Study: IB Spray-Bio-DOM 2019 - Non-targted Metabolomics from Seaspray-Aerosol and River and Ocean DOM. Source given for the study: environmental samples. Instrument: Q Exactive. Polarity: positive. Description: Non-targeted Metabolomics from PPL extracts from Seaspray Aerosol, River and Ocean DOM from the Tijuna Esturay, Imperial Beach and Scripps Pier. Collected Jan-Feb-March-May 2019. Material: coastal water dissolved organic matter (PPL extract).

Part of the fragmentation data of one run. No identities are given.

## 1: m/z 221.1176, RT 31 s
90.9768 17
105.0699 19
109.0650 13
119.0856 24
121.0650 13
123.0806 13
133.1015 34
137.0600 25
147.0805 24
147.1170 20
157.1015 15
161.0963 92
161.1323 15
165.0548 33
175.0758 19
175.1120 54
175.1478 15
179.1067 42
193.1214 16
203.1067 42
203.1432 16
221.1155 100

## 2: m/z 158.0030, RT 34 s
78.9972 10
97.0077 40
106.9920 46
125.0026 100

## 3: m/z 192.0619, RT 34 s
82.0139 3
86.9927 4
100.0244 15
105.0033 7
110.0087 10
118.0350 5
128.0193 100
146.0299 19
151.0353 5

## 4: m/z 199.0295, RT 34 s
78.9972 4
84.9598 4
97.0078 19
106.9921 38
125.0027 100
130.0167 10
158.0031 40
176.0135 31

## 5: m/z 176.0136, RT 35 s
97.0077 22
106.9921 30
125.0027 100
130.0169 5
148.0181 4
158.0031 20
176.0135 17

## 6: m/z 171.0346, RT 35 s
84.0115 3
88.9527 13
88.9903 4
97.0077 10
102.0220 20
106.9632 3
107.0009 9
112.0062 7
120.0237 6
120.0326 20
130.0168 100
138.0430 9
148.0181 8
148.0277 46
153.0326 3
166.0378 8

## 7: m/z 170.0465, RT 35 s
87.9934 3
100.0244 5
101.0252 16
105.0034 4
106.0041 8
107.9599 3
111.0095 6
118.0350 5
119.0365 16
128.0194 20
129.0205 100
137.0478 7
146.0299 8
147.0316 46
152.0365 4
165.0424 8

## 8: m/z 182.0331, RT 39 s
99.9799 8
117.9905 96
136.0012 100
141.0065 12
159.0172 13

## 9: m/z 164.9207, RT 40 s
82.0141 3
83.0146 6
91.0542 2
100.0245 23
101.0253 50
105.0697 2
109.0649 2
109.1010 2
118.0350 9
119.0192 10
119.0361 23
119.0858 4
123.0431 2
123.0807 2
124.0243 2
124.0415 3
137.0292 2
137.0965 2
142.0352 15
147.0804 3
160.0453 2
164.9203 100

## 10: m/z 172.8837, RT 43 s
90.9033 8
98.9843 2
99.9799 3
117.9905 33
122.0193 7
131.9298 6
132.0040 2
136.0011 40
141.0067 3
149.9405 26
150.0144 13
159.0172 4
167.9512 3
172.8837 100

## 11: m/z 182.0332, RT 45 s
99.9799 8
117.9905 93
136.0012 100
141.0065 12
159.0172 14

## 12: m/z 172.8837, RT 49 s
85.0286 2
90.9033 19
98.9843 5
99.0033 3
99.0634 2
99.9798 3
113.0598 2
113.0711 2
117.9905 37
122.0193 19
123.9455 3
128.9510 4
131.9299 15
132.0038 5
136.0011 46
141.0064 3
146.9614 4
149.9405 59
150.0144 34
159.0172 4
167.9510 7
172.8837 100

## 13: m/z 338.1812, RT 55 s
84.0445 8
85.0286 13
87.0441 10
88.0758 28
98.0602 21
100.0758 9
102.0551 9
112.0758 15
116.0706 10
118.0863 39
130.0864 11
132.1021 20
142.0864 13
144.1021 24
160.0969 61
174.1126 45
192.1234 16
262.1652 8
306.1549 29
320.1314 8
320.1708 14
338.1841 100

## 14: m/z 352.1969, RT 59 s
83.0493 12
85.0286 14
88.0758 10
97.0285 11
98.0600 9
99.0441 6
110.0601 6
111.0441 9
112.0759 6
115.0390 11
118.0864 9
126.0552 6
128.0707 8
132.1019 7
146.0815 7
160.0966 9
170.0815 8
174.1126 36
179.0341 6
188.0917 8
320.1327 9
352.2012 100

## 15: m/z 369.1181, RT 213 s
173.0962 53
189.0907 56
201.0912 51
215.1064 48
217.0859 62
231.1007 45
245.1172 42
259.0960 57
263.0931 45
277.1093 51
287.0925 54
287.1286 67
305.1038 87
305.1418 57
319.1275 46
323.1158 63
333.0985 56
333.1373 67
337.1400 60
351.1127 95
351.1524 100
352.1416 64

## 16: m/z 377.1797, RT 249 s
220.0970 2
241.1230 1
243.1125 1
252.1228 1
271.1046 1
271.1352 1
281.0923 1
285.1208 1
313.1144 2
313.1467 1
314.1271 3
317.1498 12
331.1194 1
331.1572 1
345.1099 1
345.1449 21
359.1164 1
359.1562 2
377.1767 100

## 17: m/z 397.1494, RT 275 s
89.0599 65
173.0963 44
201.0914 46
203.1068 44
227.1071 56
229.1225 43
231.1018 48
245.1174 49
255.1019 47
259.0955 48
273.1129 71
287.1284 58
301.1080 64
315.1235 66
319.1200 62
333.1341 85
343.1174 43
351.1460 54
361.1288 83
365.1317 60
379.1396 100
397.1541 80

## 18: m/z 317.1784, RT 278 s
81.0701 15
93.0700 11
95.0492 7
95.0856 12
107.0856 13
109.0648 8
119.0858 7
121.0649 10
121.1013 9
123.1168 8
131.0857 7
135.0806 9
151.0754 7
163.0756 9
165.0913 7
173.1323 11
181.0859 8
211.1125 7
271.1345 8
285.1221 7
299.1359 10
317.1816 100

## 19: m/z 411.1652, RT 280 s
87.0443 45
89.0598 84
103.0391 100
130.0863 49
201.0916 39
215.1070 44
227.1070 49
241.1234 44
269.1177 42
273.1127 46
287.1285 53
301.1081 45
301.1442 43
315.1241 57
329.1391 62
333.1371 39
347.1141 49
347.1502 69
375.1456 64
379.1511 41
393.1607 84
411.1701 99

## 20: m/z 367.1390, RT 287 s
171.1169 45
187.1116 46
201.0909 51
215.1069 64
229.1223 56
243.1012 63
257.1176 60
261.1134 50
271.0970 46
275.1292 60
285.1129 52
285.1489 46
289.1095 55
303.1246 100
303.1602 45
321.1345 69
331.1178 57
331.1577 49
335.1230 56
335.1608 57
349.1313 92
349.1706 51

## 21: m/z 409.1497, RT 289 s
199.1116 30
215.1068 32
227.1068 32
241.1230 30
257.1169 39
271.0973 39
271.1338 33
285.1133 36
299.1284 47
303.1241 33
313.1079 39
317.1404 29
327.1236 36
331.1203 42
345.1340 63
363.1453 44
373.1288 38
373.1671 30
377.1297 43
391.1422 77
391.1823 34
409.1524 100

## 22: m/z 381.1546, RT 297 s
157.1013 39
173.0961 42
187.1120 38
201.0908 43
215.1069 60
229.1224 56
243.1009 48
257.1179 63
271.1334 61
275.1288 45
285.1128 50
299.1287 62
303.1245 63
305.1501 54
317.1393 87
321.1385 38
331.1233 43
335.1511 55
345.1340 69
349.1406 86
363.1476 100
381.1601 99

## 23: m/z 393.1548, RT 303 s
157.1012 24
199.1119 23
201.0912 23
213.0921 23
227.1068 31
241.1224 29
255.1014 24
255.1385 26
269.1177 32
283.1333 34
287.1287 30
301.1443 33
311.1283 33
315.1252 35
329.1393 53
333.1381 27
347.1512 43
357.1343 40
361.1378 43
375.1468 64
375.1860 23
393.1584 100

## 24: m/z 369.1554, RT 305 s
109.0650 41
119.0857 45
157.1013 42
173.0961 40
175.0754 44
189.0912 48
203.1069 54
217.0865 43
217.1224 47
227.1078 46
231.1019 70
245.1176 84
259.1331 55
273.1127 75
287.1283 74
291.1237 71
305.1391 88
319.1197 46
323.1503 45
333.1338 87
351.1453 100
369.1578 52

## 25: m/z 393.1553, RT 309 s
89.0598 25
173.0960 22
199.1121 22
227.1073 27
241.1228 35
255.1380 27
269.1183 29
283.1335 38
287.1291 32
297.0867 37
301.1448 28
311.1286 29
315.1264 33
329.1396 47
333.1373 28
347.1511 38
357.1061 24
357.1370 24
361.1374 30
375.1162 41
375.1510 33
393.1589 100

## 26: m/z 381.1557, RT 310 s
173.0962 33
215.1071 39
229.1221 45
243.1010 31
243.1379 34
257.0913 31
257.1181 52
271.1338 41
275.1287 39
285.1133 40
289.1454 33
299.1014 36
299.1294 34
303.1251 58
317.1395 59
331.1252 56
335.1509 43
345.1340 55
349.0958 91
349.1395 82
363.1473 79
381.1592 100

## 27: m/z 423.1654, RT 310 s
211.1127 35
213.0919 34
227.1068 37
239.1079 38
253.1232 38
257.1173 40
271.1335 35
281.1175 36
285.1136 38
299.1289 62
313.1443 44
317.1404 34
327.1237 52
341.1386 55
345.1365 48
359.1501 61
363.1463 34
377.1620 51
387.1414 55
391.1481 49
405.1568 79
423.1691 100

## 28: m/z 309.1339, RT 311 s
117.0548 41
119.0858 34
133.1014 31
145.1014 32
157.1016 36
159.1170 35
161.0963 40
175.0755 33
175.1118 39
185.0964 36
189.0909 48
203.1065 64
217.0849 31
217.1222 57
231.1005 54
245.1170 61
249.1104 40
263.1287 64
273.1133 38
277.1163 36
291.1253 66
309.1369 100

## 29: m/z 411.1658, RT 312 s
157.1015 60
189.0914 57
199.1125 61
215.1071 60
227.1071 64
231.1015 56
241.1229 64
245.1176 57
255.1026 54
269.1178 73
273.1131 72
287.1286 83
301.1442 66
315.1236 98
329.1392 78
333.1348 78
347.1501 91
361.1312 56
365.1631 58
375.1443 79
393.1566 100
411.1684 99

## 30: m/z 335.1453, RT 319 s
81.0701 8
93.0700 10
95.0857 8
107.0857 11
121.1013 7
123.1170 7
143.0163 10
145.1014 8
163.0756 8
168.1024 10
173.1327 17
215.1066 7
229.1222 8
233.1536 8
243.1376 8
257.1163 7
271.1336 9
289.1441 10
299.1286 7
299.1669 11
317.1409 13
335.1466 100

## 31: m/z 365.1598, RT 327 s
157.1014 31
171.1168 29
185.0962 26
199.1119 31
213.0914 26
213.1274 31
227.1068 34
241.1226 41
245.1159 26
255.1382 34
259.1324 34
269.1176 26
273.1490 31
283.1333 34
287.1288 44
301.1443 64
305.1426 26
319.1548 42
329.1391 41
333.1431 42
347.1508 68
365.1637 100

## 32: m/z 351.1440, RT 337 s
123.1169 53
157.1013 48
171.1168 45
173.1326 51
185.0963 44
199.1118 53
203.1067 41
217.1223 42
227.1072 51
231.1008 44
245.1172 70
259.1326 52
273.1134 55
287.1287 80
287.1645 48
291.1253 49
305.1393 70
315.1232 51
315.1599 54
319.1248 48
333.1344 100
333.1715 61

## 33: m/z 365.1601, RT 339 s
157.1015 32
171.1170 34
173.0960 27
185.0963 26
187.1119 26
199.1118 38
213.1276 38
227.1075 38
241.1226 44
255.1384 41
259.1334 42
269.1177 33
273.1490 30
283.1333 34
287.1288 52
301.1440 67
305.1415 32
319.1547 56
329.1389 51
333.1420 34
347.1508 74
365.1622 100

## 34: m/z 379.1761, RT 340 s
157.1014 34
227.1075 43
241.1227 43
245.1171 34
255.1022 36
255.1384 46
269.1541 36
273.1134 37
283.1333 36
287.1296 43
297.1490 39
301.1081 35
301.1445 50
315.1237 43
315.1602 74
333.1339 38
333.1711 40
343.1552 61
347.1181 36
361.1286 44
361.1670 80
379.1791 100

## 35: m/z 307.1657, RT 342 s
97.0649 28
108.0445 18
122.0602 46
138.0914 48
140.1071 25
145.1012 16
150.0551 74
159.1169 18
164.0707 27
173.0963 21
187.1118 19
201.0912 20
201.1276 18
202.1227 15
229.1218 18
230.1179 41
243.1384 22
244.1334 34
261.1494 18
272.1284 76
289.1548 100
290.1389 53

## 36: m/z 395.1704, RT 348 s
157.1013 48
173.0961 49
215.1075 50
229.1224 57
239.1080 48
243.1015 47
243.1378 52
253.1226 48
257.1170 57
271.1331 73
285.1128 50
285.1488 57
299.1281 71
313.1437 67
317.1390 86
331.1544 97
345.1345 49
349.1656 53
359.1494 82
363.1505 52
377.1604 94
395.1732 100

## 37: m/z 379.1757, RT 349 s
213.1273 27
227.1071 31
229.1620 29
241.1226 31
255.1022 32
255.1384 37
269.1176 29
273.1130 33
273.1491 30
283.1332 37
287.1289 33
297.1488 31
301.1079 33
301.1444 41
315.1239 28
315.1597 58
333.1339 29
333.1705 33
343.1546 54
361.1281 30
361.1662 66
379.1783 100

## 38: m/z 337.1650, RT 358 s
125.0961 44
145.1012 40
157.1013 43
169.1224 60
171.1169 45
173.0963 42
189.0910 43
203.1066 48
213.1278 43
217.1222 42
231.1017 53
231.1383 52
241.1225 39
245.1178 43
259.0971 40
259.1334 56
273.1487 74
277.1082 42
291.1593 53
301.1437 59
319.1548 86
337.1673 100

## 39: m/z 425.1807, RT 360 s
109.0649 55
119.0857 65
173.0962 61
187.1331 100
213.0917 54
215.1075 55
227.1077 59
241.1225 62
255.1016 56
269.1176 59
273.1129 57
283.1332 59
287.1283 68
301.1438 79
315.1234 56
329.1385 79
343.1545 54
347.1506 72
361.1671 65
375.1468 60
389.1583 62
407.1721 65

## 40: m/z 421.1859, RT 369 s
95.0492 38
105.0699 32
109.0649 36
227.1070 31
241.1228 30
255.1377 34
269.1180 34
269.1539 33
283.1331 35
297.1487 39
311.1284 30
311.1647 29
315.1596 30
325.1436 41
339.1591 38
343.1548 37
357.1704 47
375.1832 31
385.1653 39
389.1216 32
403.1783 63
421.1898 100

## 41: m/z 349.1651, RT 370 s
157.1013 30
159.1169 23
171.1168 27
173.0960 27
183.1169 23
187.1119 23
201.0910 23
211.1121 23
215.1067 28
225.1278 26
229.1223 33
243.1021 26
243.1383 40
257.1540 35
271.1333 36
285.1491 44
289.1449 27
303.1596 50
313.1439 28
317.1466 24
331.1551 63
349.1672 100

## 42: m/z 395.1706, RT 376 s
145.1013 40
157.1013 38
215.1069 48
229.1228 50
243.1013 36
243.1383 40
253.1229 40
257.1172 48
271.1332 67
285.1131 36
285.1490 44
289.1438 42
299.1282 63
313.1440 42
317.1390 68
331.1542 68
345.1344 41
349.1650 41
359.1488 49
363.1453 36
377.1591 71
395.1739 100

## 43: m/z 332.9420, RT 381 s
215.1274 4
220.9836 13
222.9816 13
289.9001 4
301.1183 6
301.9000 100
315.1595 3
332.9421 7

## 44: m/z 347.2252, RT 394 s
81.0701 12
93.0699 9
95.0856 15
97.1012 13
105.0700 10
107.0856 10
109.1013 12
119.0856 16
125.0962 9
145.1026 9
189.1637 11
199.1118 10
241.1227 12
255.1387 10
283.1330 10
283.1694 10
287.1287 10
301.1439 14
301.1803 11
329.1386 13
329.1753 19
347.2262 100

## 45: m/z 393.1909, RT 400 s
145.1012 45
157.1012 42
185.0961 41
199.1119 41
227.1074 50
241.1232 53
255.1020 46
255.1382 54
269.1177 51
269.1539 55
287.1284 47
287.1642 41
297.1489 56
301.1440 50
315.1230 63
315.1599 63
329.1389 44
329.1754 63
357.1703 65
375.1431 45
375.1811 100
393.1939 96

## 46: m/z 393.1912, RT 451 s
89.0598 79
95.0856 66
107.0857 49
109.1013 52
119.0857 59
133.0860 50
137.0961 50
157.1013 49
213.1281 46
241.1230 52
255.1384 63
269.1538 55
283.1333 49
287.1644 58
297.1488 55
301.1439 47
315.1598 78
329.1755 67
343.1550 52
357.1698 52
375.1815 74
393.1935 100

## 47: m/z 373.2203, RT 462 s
109.0649 2
217.1051 73
373.2225 100

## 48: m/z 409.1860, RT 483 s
101.0599 66
107.0857 37
109.0649 34
119.0857 35
145.1017 33
157.1015 34
171.1168 34
173.0962 33
187.1119 34
225.1283 35
229.1227 35
239.1080 32
243.1386 33
253.1234 33
271.1332 40
285.1492 40
299.1282 39
331.1544 53
359.1469 33
377.1596 36
391.2205 69
409.1832 100

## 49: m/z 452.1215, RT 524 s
138.1278 100
229.1436 20
288.2325 7
290.2480 24
324.2090 4
416.1437 5
452.1214 86

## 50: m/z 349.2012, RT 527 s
95.0856 38
107.0856 38
119.0856 51
133.1011 41
135.0805 36
145.1011 39
159.1169 46
161.0962 36
183.1167 40
229.1227 50
243.1398 42
257.1168 40
271.1331 54
271.1693 63
285.1849 59
289.1438 55
289.1797 37
303.1956 45
313.1801 52
331.1538 39
331.1907 100
349.1991 92

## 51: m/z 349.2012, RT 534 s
97.1012 40
107.0855 44
119.0855 39
125.0962 56
133.1012 39
159.1167 36
173.0963 37
189.1122 59
190.1154 70
229.1223 41
229.1438 54
243.1386 38
257.1540 61
271.1331 47
271.1693 55
285.1852 48
289.1434 41
303.1956 43
313.1801 45
317.1388 37
331.1906 76
349.1987 100

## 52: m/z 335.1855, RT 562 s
81.0700 35
95.0856 39
107.0855 84
109.1012 35
119.0855 42
121.1012 41
125.0962 43
133.1010 39
145.1010 39
159.1170 42
171.1170 35
175.1117 35
215.1075 39
215.1432 52
217.1226 39
243.1382 45
257.1546 59
275.1644 84
303.1592 100
305.1172 41
317.1746 44
335.1834 65

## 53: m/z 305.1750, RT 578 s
81.0702 20
97.1013 53
107.0856 23
109.1012 19
119.0857 20
121.1013 26
133.1013 21
157.1012 21
159.1169 23
171.1167 21
185.1323 23
193.0497 84
203.1068 19
213.1271 19
227.1431 27
245.1174 24
245.1543 40
259.1698 45
273.1488 25
287.1646 54
287.2003 26
305.1729 100

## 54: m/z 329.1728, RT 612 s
81.0701 11
93.0701 7
95.0856 15
105.0700 8
107.0856 10
109.1013 15
119.0857 8
121.1012 10
133.1013 9
135.1168 7
145.1011 8
159.1171 7
209.1334 7
251.1438 7
268.2637 15
269.1539 14
283.1695 7
297.1492 12
297.1862 7
311.1642 11
311.2007 10
329.1729 100

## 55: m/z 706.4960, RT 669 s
327.0782 16
383.1407 31
439.2034 59
495.2663 100
551.3289 54
607.3918 56
663.4537 37

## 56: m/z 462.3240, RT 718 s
251.0817 11
264.0889 5
306.1360 4
334.1745 5
363.2071 100
462.3243 30

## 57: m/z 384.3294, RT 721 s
81.0701 83
83.0857 49
95.0856 80
97.1013 42
100.0757 12
107.0858 15
109.1012 52
111.1169 15
119.0856 16
121.1013 26
123.1169 27
133.1011 24
135.1164 25
147.1169 18
149.1324 19
161.1328 12
175.1484 12
301.2894 34
319.3001 100
336.3260 45
367.3033 14
384.3336 53

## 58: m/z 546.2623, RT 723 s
475.2133 72
489.2294 10
490.2365 29
503.2447 100
518.2660 5
546.2609 6

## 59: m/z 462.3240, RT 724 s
251.0818 11
264.0893 5
306.1364 3
334.1779 4
363.2071 100
462.3243 38

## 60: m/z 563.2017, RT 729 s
203.1070 8
209.1171 13
237.1124 12
259.1696 38
365.2116 100
380.2350 61
389.2485 5
404.2716 8
421.2737 13
436.2974 18
451.1133 7
475.2057 7
476.2573 5
479.2444 9
489.2264 5
492.2150 6
503.2444 62
504.2523 51
507.1395 27
531.2429 4
535.2706 27
563.1985 36
